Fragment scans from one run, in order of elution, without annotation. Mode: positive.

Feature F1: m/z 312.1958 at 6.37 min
129.0722	13
130.0676	13
156.0815	17
158.0597	58
159.0646	24
171.9372	12
176.0710	21
183.0672	13
184.0739	100
185.0788	15
186.0570	80
186.0913	21
187.0592	30
198.0962	14
200.0700	19
201.0804	12
202.0924	14
223.1051	13

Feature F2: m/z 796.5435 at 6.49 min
115.9595	21
118.0949	38
179.9711	25
188.9608	19
191.9923	16
202.1067	27
284.2939	32
318.9724	20
342.1352	26
394.3306	24
418.8870	26
475.0693	25
507.4660	22
533.1415	20
672.0691	17
707.0291	17
759.0320	18
796.5419	100

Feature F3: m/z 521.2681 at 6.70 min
93.0171	10
104.9940	19
110.0725	10
122.1074	11
149.0432	10
153.1333	9
209.0435	15
233.1131	19
237.1284	11
249.1540	10
308.9345	10
342.1755	12
351.1415	100
352.1430	12
379.1732	57
425.1060	10
426.1887	9
505.1311	9

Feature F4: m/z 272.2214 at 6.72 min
95.0875	14
101.9929	19
104.0508	14
118.0668	15
146.0597	34
147.0709	29
159.0681	100
160.0708	35
168.0838	23
172.0772	22
173.0894	17
175.0631	64
184.0756	51
185.0806	22
186.0543	38
186.0944	24
187.0529	14
188.0697	38

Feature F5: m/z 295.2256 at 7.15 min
91.0536	6
93.0663	7
95.0526	9
97.0690	9
119.0840	14
134.1073	7
144.0286	6
144.0800	7
159.0674	22
168.0844	16
172.0794	18
182.0946	8
184.0756	100
185.0839	20
186.0894	17
198.0936	10
211.1048	8
226.1230	6

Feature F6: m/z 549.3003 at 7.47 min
104.9941	10
143.0831	6
149.0194	6
153.1312	6
171.1717	8
191.0899	6
215.0990	10
233.1129	18
234.1654	8
252.1689	7
257.1268	6
378.9736	6
379.1689	100
379.3955	7
380.1751	24
381.1733	6
547.3651	5
549.2976	12

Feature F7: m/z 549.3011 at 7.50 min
104.9922	19
111.0402	7
117.0021	7
121.0663	6
155.0679	7
215.1034	10
219.1707	7
233.1086	16
242.2864	7
248.2072	8
251.1852	8
255.1576	12
275.1218	7
379.1700	100
379.2278	9
380.1758	33
381.1774	9
549.2934	15

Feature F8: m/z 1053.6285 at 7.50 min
379.1757	14
442.9707	5
548.0696	5
548.2698	4
548.8520	5
549.3015	100
550.3030	29
551.3057	8
796.6168	4
1053.6200	5

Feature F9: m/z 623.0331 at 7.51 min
118.0883	28
169.1053	30
189.0947	29
264.2820	26
275.9368	25
292.9184	26
310.3126	25
319.2250	94
320.2250	45
325.2333	31
351.9518	34
393.9702	25
476.0011	37
477.9876	34
515.0257	25
540.0058	78
558.0178	35
623.0277	100

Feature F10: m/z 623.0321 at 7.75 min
215.1022	28
248.9815	23
308.9485	22
321.2450	27
331.9572	24
351.2446	32
379.1716	63
393.1863	76
393.9708	33
394.1818	27
415.9735	27
455.9887	34
475.9987	50
477.9888	78
540.0030	100
558.0228	49
563.3235	27
623.0407	71

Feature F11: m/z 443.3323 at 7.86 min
102.0911	6
156.1041	6
195.1281	11
221.1495	6
283.2620	12
284.2666	7
295.0106	7
298.1601	6
302.1411	8
311.3249	7
328.9754	6
340.3225	8
341.1975	10
341.3334	6
390.1999	10
399.2238	6
441.1561	15
443.3332	100

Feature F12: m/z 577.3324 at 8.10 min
104.9953	39
113.0622	14
123.1198	14
136.0618	14
137.1328	13
149.0199	15
159.0286	14
202.1120	15
233.1142	42
261.1408	21
311.1708	15
379.1689	100
380.1744	46
381.1745	16
396.2587	14
407.2005	56
408.2050	18
417.1753	14

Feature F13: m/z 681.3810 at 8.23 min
97.0653	9
111.1137	9
201.1147	9
317.1258	9
348.1884	9
369.1493	8
373.1918	10
415.2378	9
461.2081	8
482.2824	8
497.2863	10
551.3341	12
552.3219	8
555.3583	13
567.3449	9
608.3849	8
663.4383	9
681.3821	100

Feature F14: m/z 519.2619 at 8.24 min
137.0935	14
159.1167	10
251.0596	10
260.1194	12
265.2225	10
269.0627	13
276.1684	14
286.2483	9
307.1083	18
327.0431	11
363.1758	11
364.1614	12
405.2930	11
428.3464	11
439.2636	12
497.9910	9
516.3355	14
519.2626	100

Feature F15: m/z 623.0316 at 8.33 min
217.1389	25
224.9736	25
225.9377	26
282.0659	23
285.1524	22
288.9344	22
289.1102	23
294.1784	23
297.1590	24
353.2708	24
415.9739	35
427.2807	22
452.4086	22
455.9822	23
477.9963	48
540.0027	100
541.0151	34
623.0261	70

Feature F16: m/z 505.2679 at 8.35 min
45.0111	13
109.0995	18
123.1287	17
124.1129	50
135.0043	15
136.0528	100
136.0783	16
137.0529	27
138.0506	51
139.0601	16
162.0675	28
218.1340	13
220.1244	13
237.2220	15
285.1861	12
358.2711	13
431.3543	20
505.2726	13

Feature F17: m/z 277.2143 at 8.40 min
104.0529	12
119.0516	10
132.0413	8
146.0624	21
147.0696	15
149.0214	11
175.0632	100
176.0705	13
177.0720	14
178.0456	7
188.0711	15
189.0674	8
190.0472	7
202.0867	28
207.0852	12
248.1353	11
258.1480	9
275.1779	8

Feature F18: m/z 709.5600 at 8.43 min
123.0451	7
135.1154	5
184.0763	6
261.2330	5
274.9836	5
292.2285	5
327.2444	5
351.2505	6
353.2678	100
354.2685	23
356.2764	5
364.1727	5
378.3356	14
379.2811	88
380.2863	28
381.2893	7
429.2683	5
541.3340	5

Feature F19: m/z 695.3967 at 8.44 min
109.1071	7
140.0701	7
146.9877	8
184.0745	6
239.2424	7
274.0352	6
282.2842	9
299.2019	7
305.0098	6
331.0817	6
365.2851	8
552.5108	7
555.5134	7
573.7596	7
577.3649	7
692.4609	10
693.5004	6
695.3976	100

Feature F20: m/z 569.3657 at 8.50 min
102.0966	26
103.0960	18
123.1148	22
124.1367	15
169.0459	18
225.1442	15
239.1607	18
311.2921	16
357.1885	23
368.3528	100
369.3537	20
371.2023	19
372.2115	21
385.2209	17
389.2981	16
423.3097	46
567.5317	15
569.3666	74

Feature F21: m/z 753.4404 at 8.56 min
135.0230	7
135.1177	8
173.1255	7
184.0754	13
206.2053	7
273.1737	7
333.2627	8
387.2890	7
388.3029	8
393.2633	10
394.3323	9
395.3347	8
396.3269	7
401.2173	9
403.2346	8
413.2162	7
515.4235	9
753.4392	100

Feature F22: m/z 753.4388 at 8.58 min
101.0615	12
120.9700	11
123.0780	10
146.9900	11
164.0089	21
184.0735	13
198.9371	10
233.1475	9
273.1405	12
280.1330	11
353.1947	13
379.2737	11
393.2624	15
393.3285	10
394.2767	11
394.3312	17
398.3003	12
753.4393	100

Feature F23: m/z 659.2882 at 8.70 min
80.9497	19
116.1137	16
251.0527	17
264.2679	25
264.9632	19
302.9715	16
339.0315	15
349.2087	15
381.2875	20
391.1789	15
408.2070	19
440.2722	19
449.2118	15
495.3303	15
529.1420	14
582.2298	22
593.4228	14
659.2835	100

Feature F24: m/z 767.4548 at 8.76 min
112.0460	7
133.0048	11
184.0722	24
187.0748	8
192.0255	7
195.0002	10
215.1286	9
228.1845	8
237.1653	10
259.2031	9
379.2682	8
391.1989	8
399.2119	8
461.2602	8
592.5641	8
720.4440	8
752.5947	8
767.4542	100

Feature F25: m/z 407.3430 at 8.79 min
84.0844	7
123.0848	9
138.9221	11
168.0216	10
181.0851	11
182.0851	21
184.0795	12
195.0955	8
201.0035	9
211.9597	8
231.2517	7
237.1380	8
246.9472	8
264.2687	21
265.2776	12
284.1067	8
290.7795	10
407.3423	100

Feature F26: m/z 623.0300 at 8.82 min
101.1055	24
106.0536	20
125.9951	20
253.2339	21
253.2687	23
264.2700	42
265.2706	33
282.2731	33
285.8243	21
310.9994	36
353.9547	22
455.9893	23
475.4506	25
475.9974	26
477.9940	24
540.0046	88
621.4893	30
623.0346	100

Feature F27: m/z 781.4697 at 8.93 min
45.0004	7
146.9836	18
184.0737	17
184.0986	7
197.1385	12
198.8559	7
221.1693	7
302.1937	8
309.7878	7
336.2557	9
573.3546	9
577.5103	10
684.6033	8
720.6359	8
723.4952	9
724.4982	8
737.0519	7
781.4677	100

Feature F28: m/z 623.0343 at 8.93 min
205.1020	16
217.1831	17
250.2315	17
251.1568	15
264.2710	24
265.2790	17
286.1774	27
384.9685	16
501.8930	17
525.5087	17
540.0042	22
579.3342	15
587.5906	18
605.5991	46
621.2715	20
621.3953	25
621.4531	15
623.0327	100

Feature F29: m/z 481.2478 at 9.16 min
85.0164	15
123.1177	12
125.0018	10
135.1198	12
177.1262	13
194.0358	13
214.0858	9
268.1891	9
270.1916	11
282.9680	11
293.0763	11
321.2305	11
324.2159	13
332.9936	10
372.1359	9
389.3448	12
440.3136	9
481.2493	100

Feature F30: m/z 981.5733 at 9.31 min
103.0474	14
201.1129	12
273.1633	14
288.1881	17
385.1006	13
387.2647	15
404.3122	14
429.1440	11
431.2343	13
523.3093	13
548.4881	12
575.5120	12
656.6260	11
741.5910	12
752.9915	11
758.3904	13
809.5726	11
981.5815	100

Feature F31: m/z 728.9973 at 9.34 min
97.1004	15
157.1043	27
177.1356	14
184.0732	54
211.2421	14
221.1882	16
233.1750	30
234.1823	16
314.1445	16
400.9579	14
589.5389	22
590.5449	14
591.5339	100
592.5402	40
685.4385	54
686.4374	27
688.4319	15
729.0058	21

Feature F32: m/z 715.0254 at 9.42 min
109.1033	7
112.0816	6
117.0903	10
164.0065	9
184.0729	38
186.1232	11
233.1742	9
236.1652	7
339.2949	6
393.2375	6
545.3612	6
573.4824	8
575.3478	6
575.4977	15
576.5565	6
577.5167	100
578.5199	26
582.8890	6

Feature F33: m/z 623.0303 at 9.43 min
121.1010	22
213.1936	20
252.2667	21
264.2693	100
265.2682	38
282.2780	33
283.2878	21
309.2729	22
331.9555	45
341.3554	20
351.0009	19
369.2879	21
413.9775	21
540.0085	26
558.0198	43
605.6028	23
619.2600	21
623.0331	82

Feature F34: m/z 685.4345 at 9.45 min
87.0445	11
111.1220	11
131.0359	9
135.0944	14
180.1124	9
184.0770	9
211.2075	11
228.1362	10
237.1468	11
323.1717	13
353.3011	12
531.4032	11
547.4648	12
548.6887	10
552.3186	10
610.3996	12
683.5267	10
685.4355	100

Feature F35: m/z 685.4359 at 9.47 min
108.0445	12
117.0916	15
133.0850	10
150.0277	11
177.1117	10
178.9911	11
207.0795	12
221.1470	10
286.1808	9
339.2330	12
347.1207	11
358.2224	12
421.8581	13
564.3843	10
596.3758	10
614.3295	9
683.4520	11
685.4347	100

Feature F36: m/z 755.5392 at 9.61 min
117.0922	21
125.0086	12
152.1878	12
162.1018	12
164.0065	20
175.1341	46
184.0739	100
184.1202	15
200.1277	13
233.1738	23
265.1575	14
390.2596	12
501.4477	13
570.5165	13
576.5719	15
591.5280	12
648.0568	14
711.9480	12

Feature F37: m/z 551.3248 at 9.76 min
125.0730	9
159.0638	8
159.1240	8
197.0798	9
223.1201	9
245.2379	9
248.8560	8
252.2691	12
264.2658	42
265.2730	25
282.2798	10
297.2517	8
399.3397	7
474.4022	8
483.3850	8
504.5147	9
549.3937	9
551.3248	100

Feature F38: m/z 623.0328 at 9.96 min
264.2702	65
265.2724	42
267.9517	19
282.2777	39
289.1915	24
374.7290	24
425.3068	19
539.9961	21
540.0269	21
579.3290	26
582.3376	21
586.6082	39
604.6064	77
605.6049	35
606.4714	34
620.4428	43
621.3157	21
623.0310	100

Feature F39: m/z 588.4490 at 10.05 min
83.0469	6
101.0599	9
111.0440	26
111.0615	5
129.0576	27
138.0357	5
183.1017	6
195.2234	6
201.1127	37
255.1551	8
295.2544	6
313.2372	100
313.2919	8
313.7899	5
314.2403	18
315.2453	6
481.2782	12
585.4376	6

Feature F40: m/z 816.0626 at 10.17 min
117.0943	18
147.8784	14
152.9786	15
175.1342	23
176.1490	16
184.0748	100
186.0838	15
186.1203	19
215.1431	16
233.1814	18
255.1567	18
273.1868	13
282.1832	15
291.2406	15
418.0700	14
673.6145	15
676.6297	15
813.6858	15

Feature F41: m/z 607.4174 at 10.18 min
133.0874	4
163.0752	3
240.9890	3
255.2437	4
260.2444	3
281.1757	5
313.1734	3
325.3218	3
368.2888	3
474.7058	3
491.2932	3
495.2917	10
496.2979	6
496.3776	3
536.0054	3
559.3713	3
605.3844	5
607.4183	100

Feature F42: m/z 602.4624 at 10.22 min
72.9266	7
101.0597	19
111.0445	23
112.0466	6
129.0550	65
130.0562	6
134.9281	6
151.0129	6
153.1259	6
198.1192	7
199.1221	7
215.1288	62
216.1334	15
327.2523	100
327.3194	7
328.2537	16
343.1773	10
495.2916	14

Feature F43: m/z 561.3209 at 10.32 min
107.0836	8
177.0865	8
195.1172	8
249.8320	6
281.2906	19
282.2786	94
283.2924	7
299.3102	16
309.3276	9
310.3101	100
327.3361	16
364.1699	15
458.2791	6
515.3131	9
527.5151	7
559.3829	16
559.5150	19
561.3281	11

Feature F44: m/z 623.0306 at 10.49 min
201.0933	22
264.2680	100
282.2799	36
290.9248	34
331.3417	22
331.9554	26
354.9430	24
393.9757	23
475.9904	33
477.9851	25
540.0004	65
558.0120	28
604.5995	27
619.3693	26
620.3662	29
621.3690	26
621.4368	29
623.0312	98

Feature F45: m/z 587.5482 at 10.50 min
87.0390	4
179.1001	4
223.9284	4
243.2403	4
283.2727	4
294.9530	5
305.1135	5
431.6557	4
443.3305	4
501.3317	4
524.8068	4
526.2787	5
543.4675	4
545.3688	4
553.3455	5
572.3883	4
583.1484	4
587.5486	100

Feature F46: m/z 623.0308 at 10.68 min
160.0911	26
252.2681	25
262.2557	28
264.2700	95
265.2695	43
267.2756	25
277.2165	28
316.1884	25
354.9232	26
540.0015	32
558.0256	36
573.3645	33
604.6014	32
619.3903	25
619.5989	32
620.3715	45
621.4321	26
623.0337	100

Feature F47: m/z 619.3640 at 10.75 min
113.1384	22
132.1509	18
221.1054	20
244.2085	17
244.9640	24
264.2685	43
267.1874	17
322.2289	17
412.8790	20
418.3904	18
427.1739	17
451.0148	19
559.5125	18
589.3427	20
616.4899	30
617.4380	17
617.4956	17
619.3683	100

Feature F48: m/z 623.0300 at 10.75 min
157.1193	31
215.1663	28
233.1687	28
242.2771	31
247.2560	27
252.2888	30
264.2696	45
265.2686	32
282.2796	42
310.3099	29
311.2913	27
356.3772	26
500.3973	27
523.6097	27
605.6050	35
619.3713	30
621.4054	34
623.0303	100

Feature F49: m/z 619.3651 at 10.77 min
47.9585	35
95.0527	34
262.2589	33
264.2729	72
266.9312	27
282.2809	37
292.9153	28
391.9896	32
393.9660	47
413.9829	32
434.9872	29
478.9960	28
515.0353	31
540.0126	98
558.0284	50
606.4867	35
617.4903	39
619.3638	100

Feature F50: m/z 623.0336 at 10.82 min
153.0916	24
200.0631	21
252.0018	25
252.2656	23
264.2693	100
265.2706	56
311.3888	21
373.9793	24
393.9756	39
394.0390	25
415.9857	30
477.9926	35
539.9998	53
541.0091	25
604.5642	21
620.3655	27
621.3940	24
623.0253	41

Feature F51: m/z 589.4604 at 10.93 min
115.0729	11
126.1334	18
138.9078	10
150.1275	13
172.0728	13
248.0538	11
309.3252	12
310.3161	10
321.2235	11
327.3411	13
341.9659	13
466.2973	17
533.1689	12
539.9190	11
547.3951	12
562.5956	11
587.3082	12
587.5480	100

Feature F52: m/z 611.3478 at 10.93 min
199.9336	12
258.1479	11
263.1969	24
268.2918	10
282.2797	11
286.9276	12
310.3826	10
313.1809	100
315.1808	14
381.3146	11
431.3007	10
552.1725	11
553.3904	41
554.4003	39
555.3931	13
609.3370	21
609.5250	12
611.3389	20

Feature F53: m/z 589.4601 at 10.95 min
158.9660	12
208.1276	11
218.9176	13
247.2404	11
255.1447	12
263.1638	17
310.3089	32
314.9060	13
331.2004	11
336.3100	14
369.3724	14
405.2202	15
473.4455	12
544.4130	13
568.2770	13
570.5444	11
586.5325	11
587.5449	100

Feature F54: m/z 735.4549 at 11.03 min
97.1064	13
107.0838	12
111.1179	12
125.1310	15
183.1076	12
184.0746	100
186.0892	13
197.1163	12
233.1752	12
341.0187	12
426.1933	12
575.5133	15
591.5356	18
676.3622	18
732.4316	31
733.4225	21
733.7265	13
735.4590	63

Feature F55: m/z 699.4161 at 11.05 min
184.0738	7
184.8954	7
211.1010	8
233.1722	8
242.2992	7
258.1611	8
264.2632	11
328.2198	7
358.2529	6
359.2243	7
512.2739	7
578.5057	7
620.7619	7
669.4907	7
670.2109	7
675.4238	7
697.5006	7
699.4162	100

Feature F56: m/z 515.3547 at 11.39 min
122.1032	13
144.1100	12
171.1278	16
241.1063	13
255.1167	14
256.2610	16
280.8758	14
283.2595	12
318.7882	15
363.7936	13
385.9679	15
419.3717	13
428.2723	13
453.7846	12
469.3119	14
470.3287	12
512.2738	15
515.3536	100

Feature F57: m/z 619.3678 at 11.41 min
168.1453	23
189.0759	20
197.1861	17
263.9615	19
264.2635	45
282.3536	16
303.1830	17
331.1107	19
360.2573	16
394.9036	17
409.3450	16
420.9731	17
475.9784	16
477.9953	19
531.3170	18
540.0093	32
617.4758	21
619.3599	100

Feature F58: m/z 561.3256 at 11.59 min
109.1010	16
128.0675	14
166.1252	14
252.2680	22
253.2591	19
264.2675	100
265.2757	13
282.2764	14
283.2908	14
285.7302	15
381.2137	15
457.2672	18
517.3634	15
544.4950	14
545.2485	15
559.3802	53
559.5113	59
561.3226	67

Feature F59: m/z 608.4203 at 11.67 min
200.1224	9
233.1692	10
243.2935	10
261.1689	9
293.2082	11
315.2172	10
339.2920	12
359.2093	10
441.2036	9
465.1013	10
473.3385	13
489.1280	10
534.4191	10
575.5135	10
591.6529	10
606.3875	10
606.4706	10
608.4194	100

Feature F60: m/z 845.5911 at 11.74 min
87.0445	9
99.0849	12
115.0771	9
119.1101	9
257.1268	13
258.1476	17
260.1644	100
261.1330	9
261.1678	30
261.2005	13
262.1877	10
359.2198	9
445.0565	9
616.5263	8
707.5784	9
782.6187	8
805.0151	10
842.9984	8

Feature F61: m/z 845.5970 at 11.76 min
99.0830	9
115.0793	9
129.0773	8
158.1052	11
169.0899	9
194.0886	9
203.1282	14
216.0947	8
258.1557	13
259.1500	8
260.1660	100
261.1694	20
338.2964	8
509.0301	10
586.4369	13
625.1471	8
677.8378	9
788.5028	9

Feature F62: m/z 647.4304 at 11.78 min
111.0823	9
133.9740	9
233.1782	9
259.1617	11
264.2670	28
265.2678	9
266.9540	9
270.1790	9
350.3133	9
386.1124	10
407.9787	9
446.1273	9
457.6674	9
576.5022	9
593.5253	9
608.4225	100
609.4227	28
647.4333	11

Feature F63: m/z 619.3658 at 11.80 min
80.9533	31
119.9600	24
182.1244	29
210.9709	27
214.9683	30
233.0355	28
233.1751	31
249.8984	25
269.0268	26
330.0082	29
407.2080	31
525.2310	25
540.0068	47
541.0129	37
561.2533	33
574.3549	41
616.5934	46
619.3726	100

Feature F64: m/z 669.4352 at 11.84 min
87.0482	15
97.1023	15
117.0817	24
203.1280	13
233.1717	19
260.1638	13
264.2711	22
283.2892	15
301.1197	17
309.2908	13
329.1994	20
339.2986	20
386.3813	13
509.4636	14
525.4308	17
585.7963	17
667.1973	16
669.4385	100

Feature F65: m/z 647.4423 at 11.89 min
98.9820	11
211.0918	10
264.2730	21
317.2136	10
341.3227	12
369.3380	11
400.3848	10
479.2677	10
483.4108	12
535.3350	12
584.4978	10
586.8458	15
607.5386	10
608.4165	100
609.4222	14
627.6089	13
644.5052	14
644.6044	12

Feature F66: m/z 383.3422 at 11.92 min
143.0712	10
158.0864	13
159.0950	11
163.9620	12
171.0943	24
189.0426	9
190.2334	11
209.1239	10
216.1470	12
255.1892	10
264.0998	9
296.1181	14
297.2412	11
304.9779	9
322.2966	12
324.3260	9
325.1041	9
383.3434	100

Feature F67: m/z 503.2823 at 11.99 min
166.1227	13
271.1109	11
274.0219	12
282.2466	12
298.9164	11
368.2468	13
394.2045	9
415.4321	10
417.2776	10
437.3993	9
457.2757	19
458.4628	11
478.3246	15
486.3399	9
501.2904	15
501.3803	9
501.5281	9
503.2824	100

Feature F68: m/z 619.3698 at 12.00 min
87.0428	13
106.9666	11
146.9106	11
252.2702	12
264.2682	21
383.2194	13
415.9590	12
437.3162	12
477.9922	12
497.9952	13
499.2869	13
519.9914	11
529.4397	11
540.0062	20
559.5121	15
617.3880	13
617.5859	12
619.3638	100

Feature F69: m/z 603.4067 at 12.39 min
175.9482	9
216.9221	11
220.1339	11
226.9427	11
249.1035	8
280.2559	10
282.8208	8
307.1897	10
313.1728	8
317.1109	10
339.3021	9
344.1342	10
371.1700	8
400.7667	8
537.2521	10
601.4538	8
601.5833	9
603.4082	100

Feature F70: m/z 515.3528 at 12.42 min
135.0020	12
165.0023	13
172.9710	16
184.8878	10
204.9994	10
248.0132	11
253.1390	10
256.2562	15
257.2621	10
283.2667	12
283.3094	12
311.2904	11
336.8116	13
354.8255	11
474.2680	11
512.5082	37
513.4523	13
515.3557	100

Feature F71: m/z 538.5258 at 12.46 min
109.1009	10
175.0086	13
216.9256	10
242.2900	11
255.2787	12
264.2697	100
265.2736	11
266.2748	15
282.2791	54
283.2492	9
283.2775	12
283.3011	13
284.2843	11
446.1653	10
489.8053	9
491.2537	11
503.4936	12
536.6351	8

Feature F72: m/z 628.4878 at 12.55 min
99.0868	6
183.0695	5
211.0947	6
227.0415	6
232.9774	5
264.3033	5
291.1958	7
350.2976	7
355.1509	5
432.9987	8
520.0584	6
560.4979	100
561.0544	8
561.5022	28
561.5819	7
562.5145	10
562.5999	5
625.3147	9

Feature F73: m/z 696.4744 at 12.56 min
123.1176	14
158.9835	16
196.8676	12
224.8841	14
266.9014	15
271.2872	11
311.2955	12
338.2703	14
489.7863	13
538.6398	12
560.4984	100
560.5689	12
561.5036	30
577.5480	11
624.5648	12
629.5275	22
649.4381	11
686.8249	12

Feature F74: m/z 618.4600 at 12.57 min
82.9504	16
117.0883	13
123.1178	17
144.8506	14
206.1624	14
227.0838	12
291.1387	14
396.2792	12
439.3512	15
492.2892	13
505.4264	15
527.0639	12
559.4604	12
560.4995	100
561.5052	52
574.3835	13
615.6903	13
616.5771	16

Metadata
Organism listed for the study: Homo sapiens
Instrument: maXis
Preparation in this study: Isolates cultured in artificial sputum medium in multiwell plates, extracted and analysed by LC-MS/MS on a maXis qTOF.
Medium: artificial sputum medium
Material: culture
Title: CF Strains ASM Media
Keywords: Cystic Fibrosis, isolates, pathogen
